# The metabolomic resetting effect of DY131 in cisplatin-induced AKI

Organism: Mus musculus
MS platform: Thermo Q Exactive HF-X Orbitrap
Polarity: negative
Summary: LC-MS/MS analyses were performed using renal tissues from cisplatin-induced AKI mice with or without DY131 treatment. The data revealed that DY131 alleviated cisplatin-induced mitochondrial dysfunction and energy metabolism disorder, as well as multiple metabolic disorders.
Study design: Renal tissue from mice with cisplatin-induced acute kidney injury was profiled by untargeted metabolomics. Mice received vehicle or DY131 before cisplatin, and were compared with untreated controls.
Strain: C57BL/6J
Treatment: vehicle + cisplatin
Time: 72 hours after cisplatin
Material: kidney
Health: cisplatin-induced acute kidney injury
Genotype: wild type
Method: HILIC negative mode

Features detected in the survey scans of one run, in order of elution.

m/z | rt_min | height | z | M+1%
802.594 | 2.28 | 9.5e4 | - | -
153.472 | 2.28 | 6.7e4 | - | -
306.065 | 2.28 | 5.2e4 | - | -
93.008 | 2.28 | 4.3e4 | - | -
227.201 | 2.28 | 3.9e4 | - | -
85.028 | 2.29 | 1.7e5 | - | -
258.025 | 2.29 | 4.7e4 | - | -
845.610 | 2.31 | 2.6e5 | 1 | 48
278.051 | 2.31 | 2.3e5 | - | -
126.091 | 2.31 | 1.3e5 | - | -
249.062 | 2.31 | 5.4e4 | - | -
122.023 | 2.32 | 6.2e4 | - | -
80.964 | 2.34 | 1.1e5 | - | -
197.011 | 2.34 | 6.8e4 | - | -
293.051 | 2.34 | 4.2e4 | - | -
261.007 | 2.35 | 1.5e5 | - | -
215.001 | 2.35 | 1.1e5 | - | -
86.784 | 2.35 | 7.1e4 | - | -
279.035 | 2.37 | 8.0e4 | - | -
700.527 | 2.37 | 7.7e4 | 1 | 49
169.011 | 2.37 | 5.6e4 | - | -
174.011 | 2.37 | 5.2e4 | - | -
283.083 | 2.37 | 3.9e4 | - | -
179.996 | 2.37 | 3.6e4 | - | -
843.594 | 2.39 | 2.9e5 | - | -
237.061 | 2.39 | 7.1e4 | - | -
275.051 | 2.39 | 6.8e4 | - | -
162.040 | 2.39 | 4.6e4 | - | -
423.060 | 2.40 | 6.3e4 | - | -
322.114 | 2.40 | 6.1e4 | - | -
804.611 | 2.40 | 5.9e4 | - | -
357.112 | 2.40 | 5.2e4 | - | -
698.512 | 2.40 | 5.1e4 | - | -
233.154 | 2.42 | 3.3e4 | - | -
78.918 | 2.42 | 3.1e4 | - | -
189.003 | 2.45 | 5.8e4 | - | -
742.538 | 2.46 | 2.6e5 | - | -
790.563 | 2.46 | 1.5e5 | 1 | 54
121.991 | 2.46 | 7.3e4 | - | -
180.029 | 2.46 | 4.1e4 | - | -
605.405 | 2.46 | 3.5e4 | - | -
220.028 | 2.46 | 3.0e4 | - | -
254.175 | 2.48 | 9.2e4 | - | -
206.154 | 2.48 | 6.2e4 | - | -
476.278 | 2.49 | 6.5e4 | - | -
144.029 | 2.49 | 6.1e4 | - | -
142.013 | 2.49 | 5.8e4 | - | -
236.105 | 2.49 | 5.6e4 | - | -
212.039 | 2.51 | 2.0e5 | - | -
714.506 | 2.51 | 1.8e5 | 1 | 51
743.543 | 2.51 | 1.2e5 | 1 | 56
100.011 | 2.51 | 8.2e4 | - | -
224.059 | 2.51 | 6.9e4 | - | -
511.303 | 2.51 | 6.5e4 | - | -
185.045 | 2.51 | 6.4e4 | - | -
330.046 | 2.51 | 5.5e4 | - | -
364.052 | 2.51 | 3.7e4 | - | -
228.992 | 2.51 | 2.8e4 | - | -
226.012 | 2.52 | 1.5e5 | - | -
182.012 | 2.52 | 1.4e5 | - | -
187.097 | 2.52 | 8.7e4 | - | -
160.024 | 2.52 | 6.0e4 | - | -
820.600 | 2.54 | 1.1e5 | - | -
207.050 | 2.54 | 4.4e4 | - | -
262.093 | 2.54 | 4.2e4 | - | -
162.022 | 2.55 | 6.5e4 | - | -
716.521 | 2.55 | 6.1e4 | - | -
90.026 | 2.55 | 3.7e4 | - | -
196.010 | 2.55 | 3.1e4 | - | -
103.980 | 2.57 | 4.3e4 | - | -
235.973 | 2.57 | 3.4e4 | - | -
278.986 | 2.57 | 2.8e4 | - | -
301.042 | 2.58 | 2.0e5 | - | -
256.191 | 2.58 | 1.9e5 | - | -
169.016 | 2.58 | 1.0e5 | - | -
257.077 | 2.60 | 2.3e5 | - | -
379.070 | 2.60 | 2.1e5 | - | -
226.996 | 2.60 | 1.4e5 | - | -
253.031 | 2.60 | 7.3e4 | - | -
251.078 | 2.60 | 6.2e4 | - | -
136.942 | 2.61 | 1.5e5 | - | -
185.021 | 2.61 | 1.3e5 | - | -
84.008 | 2.61 | 1.1e5 | - | -
254.015 | 2.61 | 9.4e4 | - | -
302.035 | 2.61 | 9.1e4 | - | -
783.517 | 2.63 | 2.4e5 | 1 | 44
85.028 | 2.63 | 1.9e5 | - | -
189.052 | 2.63 | 1.7e5 | - | -
139.001 | 2.63 | 1.4e5 | - | -
71.013 | 2.63 | 1.3e5 | - | -
437.074 | 2.63 | 6.7e4 | - | -
363.075 | 2.63 | 5.2e4 | - | -
734.475 | 2.64 | 6.0e4 | - | -
276.036 | 2.64 | 5.7e4 | - | -
156.990 | 2.66 | 1.3e5 | - | -
112.003 | 2.67 | 2.5e5 | - | -
152.082 | 2.67 | 2.0e5 | - | -
317.018 | 2.67 | 1.3e5 | - | -
81.952 | 2.67 | 9.6e4 | - | -
178.050 | 2.67 | 7.5e4 | - | -
250.144 | 2.67 | 6.6e4 | - | -
263.070 | 2.69 | 1.7e5 | - | -
737.476 | 2.69 | 9.9e4 | - | -
142.050 | 2.69 | 6.9e4 | - | -
226.144 | 2.70 | 2.3e5 | - | -
96.975 | 2.70 | 1.4e5 | - | -
936.574 | 2.70 | 1.1e5 | - | -
912.575 | 2.72 | 2.8e5 | 1 | 44
169.007 | 2.72 | 2.0e5 | - | -
267.108 | 2.72 | 1.0e5 | - | -
848.581 | 2.75 | 2.8e5 | - | -
243.017 | 2.75 | 1.0e5 | - | -
234.080 | 2.75 | 9.3e4 | - | -
215.001 | 2.76 | 5.9e4 | - | -
137.034 | 2.78 | 2.3e5 | - | -
187.087 | 2.78 | 1.4e5 | - | -
166.050 | 2.78 | 1.0e5 | - | -
154.036 | 2.79 | 1.0e5 | - | -
220.064 | 2.79 | 1.0e5 | - | -
164.020 | 2.79 | 7.0e4 | - | -
114.018 | 2.81 | 2.0e5 | - | -
245.093 | 2.81 | 1.3e5 | - | -
163.017 | 2.81 | 8.1e4 | - | -
822.565 | 2.82 | 1.2e5 | - | -
481.257 | 2.82 | 1.1e5 | - | -
300.920 | 2.82 | 6.8e4 | - | -
162.040 | 2.82 | 4.6e4 | - | -
302.918 | 2.84 | 7.6e4 | - | -
303.232 | 2.84 | 5.4e4 | - | -
256.236 | 2.85 | 7.8e4 | - | -
698.511 | 2.87 | 2.3e5 | - | -
115.039 | 2.87 | 2.2e5 | - | -
251.070 | 2.88 | 2.8e5 | - | -
700.527 | 2.88 | 2.5e5 | 1 | 42
804.611 | 2.88 | 1.8e5 | - | -
136.942 | 2.88 | 1.3e5 | - | -
130.013 | 2.88 | 8.8e4 | - | -
131.993 | 2.88 | 7.2e4 | - | -
147.029 | 2.90 | 1.3e5 | - | -
479.277 | 2.90 | 1.1e5 | - | -
143.107 | 2.90 | 8.4e4 | - | -
224.059 | 2.90 | 4.8e4 | - | -
157.122 | 2.91 | 1.9e5 | - | -
1010.607 | 2.91 | 1.1e5 | - | -
702.541 | 2.91 | 1.1e5 | - | -
126.030 | 2.91 | 7.2e4 | - | -
982.577 | 2.92 | 2.0e5 | 1 | 84
75.007 | 2.92 | 7.8e4 | - | -
331.077 | 2.94 | 2.7e5 | - | -
1002.637 | 2.94 | 2.3e5 | 1 | 61
448.136 | 2.94 | 2.1e5 | - | -
164.034 | 2.94 | 1.9e5 | - | -
712.490 | 2.94 | 1.7e5 | - | -
378.116 | 2.94 | 1.4e5 | - | -
319.078 | 2.94 | 1.0e5 | - | -
355.088 | 2.94 | 1.0e5 | - | -
94.029 | 2.95 | 2.5e5 | - | -
417.078 | 2.95 | 2.2e5 | - | -
182.045 | 2.95 | 2.0e5 | - | -
108.044 | 2.95 | 2.0e5 | - | -
347.072 | 2.95 | 1.7e5 | - | -
465.098 | 2.95 | 1.5e5 | - | -
130.086 | 2.95 | 1.3e5 | - | -
333.093 | 2.95 | 1.3e5 | - | -
434.087 | 2.95 | 1.2e5 | - | -
82.953 | 2.95 | 8.3e4 | - | -
73.028 | 2.95 | 7.4e4 | - | -
85.028 | 2.97 | 1.6e5 | - | -
401.050 | 2.97 | 1.4e5 | - | -
240.019 | 2.97 | 1.3e5 | - | -
444.198 | 2.97 | 1.0e5 | - | -
179.037 | 2.97 | 9.3e4 | - | -
232.986 | 2.98 | 1.5e5 | - | -
96.959 | 2.98 | 1.2e5 | - | -
191.978 | 2.98 | 1.0e5 | - | -
144.029 | 2.98 | 1.0e5 | - | -
497.288 | 2.98 | 9.7e4 | - | -
158.060 | 2.98 | 8.2e4 | - | -
531.272 | 2.98 | 7.2e4 | - | -
127.014 | 2.98 | 5.8e4 | - | -
737.994 | 2.98 | 5.5e4 | - | -
149.995 | 3.00 | 2.0e5 | - | -
592.364 | 3.00 | 1.6e5 | 2 | 93
410.087 | 3.00 | 1.5e5 | - | -
174.991 | 3.00 | 9.5e4 | - | -
80.964 | 3.00 | 7.2e4 | - | -
133.050 | 3.00 | 6.8e4 | - | -
192.958 | 3.03 | 2.5e5 | - | -
768.531 | 3.05 | 2.7e5 | - | -
450.205 | 3.05 | 1.8e5 | - | -
236.105 | 3.05 | 8.5e4 | - | -
900.587 | 3.06 | 2.2e5 | - | -
826.550 | 3.06 | 1.1e5 | - | -
112.987 | 3.08 | 2.5e5 | - | -
178.017 | 3.08 | 2.4e5 | - | -
794.546 | 3.08 | 1.9e5 | 1 | 54
770.529 | 3.08 | 9.4e4 | - | -
840.530 | 3.09 | 1.3e5 | - | -
244.931 | 3.09 | 1.1e5 | - | -
266.089 | 3.10 | 2.8e5 | - | -
100.003 | 3.10 | 2.2e5 | - | -
199.037 | 3.10 | 2.1e5 | - | -
327.180 | 3.12 | 2.5e5 | - | -
96.921 | 3.12 | 2.2e5 | - | -
792.529 | 3.12 | 1.8e5 | - | -
197.092 | 3.12 | 1.6e5 | - | -
123.901 | 3.12 | 1.5e5 | - | -
820.561 | 3.12 | 1.2e5 | - | -
150.024 | 3.13 | 2.8e5 | - | -
196.027 | 3.13 | 2.3e5 | - | -
259.022 | 3.13 | 2.2e5 | - | -
308.163 | 3.13 | 1.7e5 | - | -
106.980 | 3.15 | 1.9e5 | - | -
210.982 | 3.15 | 1.7e5 | - | -
362.073 | 3.16 | 2.9e5 | - | -
123.948 | 3.18 | 1.5e5 | - | -
355.983 | 3.18 | 5.9e4 | - | -
356.982 | 3.18 | 3.9e4 | - | -
132.867 | 3.19 | 2.1e5 | - | -
361.202 | 3.19 | 1.6e5 | - | -
329.482 | 3.19 | 6.6e4 | - | -
321.094 | 3.19 | 6.2e4 | - | -
945.009 | 3.19 | 5.9e4 | - | -
836.007 | 3.19 | 5.7e4 | - | -
193.978 | 3.21 | 2.8e5 | - | -
87.971 | 3.21 | 2.8e5 | - | -
89.968 | 3.21 | 2.1e5 | - | -
236.092 | 3.21 | 2.0e5 | - | -
70.945 | 3.21 | 1.8e5 | - | -
72.942 | 3.21 | 1.2e5 | - | -
328.483 | 3.21 | 4.2e4 | - | -
145.991 | 3.22 | 1.3e5 | - | -
173.008 | 3.25 | 2.9e5 | - | -
103.002 | 3.25 | 2.6e5 | - | -
228.027 | 3.25 | 1.8e5 | - | -
237.090 | 3.25 | 1.8e5 | - | -
198.016 | 3.25 | 1.4e5 | - | -
168.913 | 3.25 | 1.3e5 | - | -
149.044 | 3.25 | 1.0e5 | - | -
214.019 | 3.25 | 9.6e4 | - | -
283.083 | 3.25 | 6.2e4 | - | -
230.025 | 3.25 | 5.3e4 | - | -
138.969 | 3.25 | 4.8e4 | - | -
165.836 | 3.25 | 4.4e4 | - | -
192.958 | 3.27 | 2.5e5 | - | -
188.001 | 3.27 | 2.0e5 | - | -
327.181 | 3.27 | 1.8e5 | 1 | 34
238.075 | 3.27 | 1.8e5 | - | -
259.987 | 3.27 | 1.7e5 | - | -
204.033 | 3.27 | 1.1e5 | - | -
248.092 | 3.27 | 9.1e4 | - | -
167.836 | 3.27 | 4.2e4 | - | -
82.953 | 3.27 | 4.0e4 | - | -
735.522 | 3.29 | 2.7e5 | 1 | 35
137.939 | 3.29 | 2.0e5 | - | -
311.168 | 3.29 | 1.8e5 | - | -
326.110 | 3.29 | 1.6e5 | - | -
253.092 | 3.29 | 1.1e5 | - | -
297.152 | 3.29 | 1.0e5 | - | -
606.377 | 3.29 | 9.8e4 | - | -
605.371 | 3.29 | 9.0e4 | 2 | 89
552.273 | 3.29 | 8.4e4 | - | -
192.066 | 3.29 | 8.4e4 | - | -
145.013 | 3.29 | 8.4e4 | - | -
147.029 | 3.29 | 7.8e4 | - | -
164.996 | 3.29 | 7.5e4 | - | -
178.050 | 3.29 | 6.4e4 | - | -
469.100 | 3.29 | 5.1e4 | - | -
158.081 | 3.29 | 4.3e4 | - | -
251.078 | 3.30 | 2.2e5 | - | -
149.995 | 3.30 | 1.8e5 | - | -
155.982 | 3.30 | 1.4e5 | - | -
157.122 | 3.30 | 1.0e5 | - | -
688.547 | 3.30 | 6.6e4 | - | -
685.528 | 3.30 | 6.0e4 | - | -
78.958 | 3.30 | 4.3e4 | - | -
97.757 | 3.32 | 1.4e5 | - | -
159.029 | 3.32 | 1.3e5 | - | -
105.018 | 3.32 | 8.3e4 | - | -
240.035 | 3.32 | 8.1e4 | - | -
144.029 | 3.32 | 7.8e4 | - | -
231.968 | 3.32 | 6.1e4 | - | -
157.979 | 3.32 | 4.8e4 | - | -
800.591 | 3.33 | 2.7e5 | 1 | 35
114.018 | 3.33 | 1.7e5 | - | -
276.072 | 3.33 | 1.6e5 | - | -
197.056 | 3.33 | 1.3e5 | - | -
102.018 | 3.33 | 1.3e5 | - | -
764.555 | 3.33 | 1.0e5 | - | -
174.991 | 3.33 | 9.9e4 | - | -
171.102 | 3.33 | 7.7e4 | - | -
365.121 | 3.33 | 5.9e4 | - | -
194.012 | 3.33 | 5.4e4 | - | -
109.039 | 3.35 | 2.6e5 | - | -
180.027 | 3.35 | 2.2e5 | - | -
256.013 | 3.35 | 2.0e5 | - | -
281.248 | 3.35 | 2.0e5 | - | -
219.038 | 3.35 | 1.9e5 | - | -
283.264 | 3.35 | 1.9e5 | - | -
131.034 | 3.35 | 1.4e5 | - | -
179.037 | 3.35 | 1.1e5 | - | -
86.023 | 3.35 | 8.0e4 | - | -
126.030 | 3.35 | 6.8e4 | - | -
106.040 | 3.35 | 6.4e4 | - | -
295.024 | 3.35 | 5.7e4 | - | -
177.039 | 3.36 | 1.7e5 | - | -
147.065 | 3.36 | 8.9e4 | - | -
124.039 | 3.36 | 5.2e4 | - | -
356.219 | 3.38 | 1.8e5 | - | -
847.643 | 3.38 | 1.2e5 | - | -
166.993 | 3.38 | 5.1e4 | - | -
843.659 | 3.39 | 1.7e5 | - | -
88.003 | 3.39 | 1.0e5 | - | -
73.028 | 3.39 | 4.2e4 | - | -
967.696 | 3.41 | 1.9e5 | 1 | 52
151.060 | 3.41 | 1.8e5 | - | -
191.012 | 3.41 | 1.4e5 | - | -
218.006 | 3.41 | 1.1e5 | - | -
969.711 | 3.42 | 2.3e5 | - | -
214.995 | 3.42 | 1.8e5 | - | -
161.045 | 3.42 | 1.6e5 | - | -
325.183 | 3.42 | 1.5e5 | - | -
239.039 | 3.42 | 1.4e5 | - | -
109.990 | 3.42 | 1.1e5 | - | -
164.996 | 3.42 | 8.7e4 | - | -
261.084 | 3.44 | 2.4e5 | - | -
273.028 | 3.44 | 1.6e5 | - | -
85.028 | 3.44 | 1.4e5 | - | -
84.008 | 3.44 | 9.3e4 | - | -
124.006 | 3.45 | 2.7e5 | - | -
328.125 | 3.45 | 2.5e5 | - | -
126.091 | 3.45 | 1.5e5 | - | -
242.996 | 3.45 | 9.5e4 | - | -
127.014 | 3.45 | 7.2e4 | - | -
894.630 | 3.48 | 2.1e5 | - | -
74.023 | 3.48 | 1.7e5 | - | -
805.605 | 3.48 | 1.2e5 | - | -
739.536 | 3.48 | 1.1e5 | - | -
173.008 | 3.48 | 1.0e5 | - | -
250.108 | 3.50 | 2.2e5 | - | -
800.590 | 3.50 | 2.0e5 | - | -
128.034 | 3.50 | 1.3e5 | - | -
137.034 | 3.50 | 1.1e5 | - | -
735.523 | 3.50 | 9.7e4 | - | -
153.018 | 3.51 | 2.8e5 | - | -
228.124 | 3.51 | 1.4e5 | - | -
747.564 | 3.51 | 9.8e4 | - | -
174.991 | 3.51 | 8.3e4 | - | -
918.613 | 3.53 | 1.2e5 | - | -
180.027 | 3.53 | 9.3e4 | - | -
218.006 | 3.53 | 7.1e4 | - | -
92.024 | 3.53 | 5.0e4 | - | -
168.065 | 3.53 | 4.9e4 | - | -
141.489 | 3.54 | 2.5e5 | - | -
256.013 | 3.54 | 1.1e5 | - | -
254.015 | 3.54 | 7.4e4 | - | -
213.016 | 3.54 | 7.2e4 | - | -
110.024 | 3.54 | 5.4e4 | - | -
187.096 | 3.54 | 4.4e4 | - | -
869.554 | 3.56 | 2.6e5 | 1 | 48
197.092 | 3.56 | 1.4e5 | - | -
528.310 | 3.56 | 1.3e5 | - | -
143.107 | 3.56 | 6.6e4 | - | -
233.078 | 3.56 | 4.0e4 | - | -
199.037 | 3.57 | 2.1e5 | - | -
867.540 | 3.57 | 1.0e5 | - | -
100.028 | 3.57 | 9.8e4 | - | -
145.013 | 3.57 | 4.1e4 | - | -
109.051 | 3.59 | 2.6e5 | - | -
907.533 | 3.59 | 2.5e5 | 1 | 58
506.325 | 3.59 | 1.4e5 | - | -
309.170 | 3.59 | 1.1e5 | - | -
290.070 | 3.59 | 1.1e5 | - | -
166.050 | 3.59 | 1.0e5 | - | -
538.351 | 3.59 | 8.7e4 | - | -
273.007 | 3.59 | 8.5e4 | - | -
469.099 | 3.59 | 5.4e4 | - | -
293.176 | 3.59 | 5.2e4 | - | -
188.092 | 3.60 | 2.8e5 | - | -
504.310 | 3.60 | 2.5e5 | - | -
843.540 | 3.60 | 2.0e5 | 1 | 45
262.093 | 3.60 | 1.3e5 | - | -
122.023 | 3.60 | 8.7e4 | - | -
854.496 | 3.60 | 7.6e4 | - | -
300.066 | 3.60 | 3.3e4 | - | -
148.039 | 3.62 | 7.4e4 | - | -
137.023 | 3.62 | 4.4e4 | - | -
158.909 | 3.62 | 3.9e4 | - | -
832.511 | 3.63 | 1.9e5 | - | -
125.046 | 3.63 | 6.2e4 | - | -
185.081 | 3.63 | 3.1e4 | - | -
203.022 | 3.63 | 2.3e4 | - | -
626.346 | 3.65 | 1.9e5 | - | -
836.539 | 3.65 | 1.8e5 | - | -
244.082 | 3.65 | 1.5e5 | - | -
74.024 | 3.65 | 1.1e5 | - | -
855.501 | 3.65 | 8.7e4 | - | -
303.232 | 3.65 | 5.7e4 | - | -
225.168 | 3.65 | 5.5e4 | - | -
231.077 | 3.66 | 2.8e5 | - | -
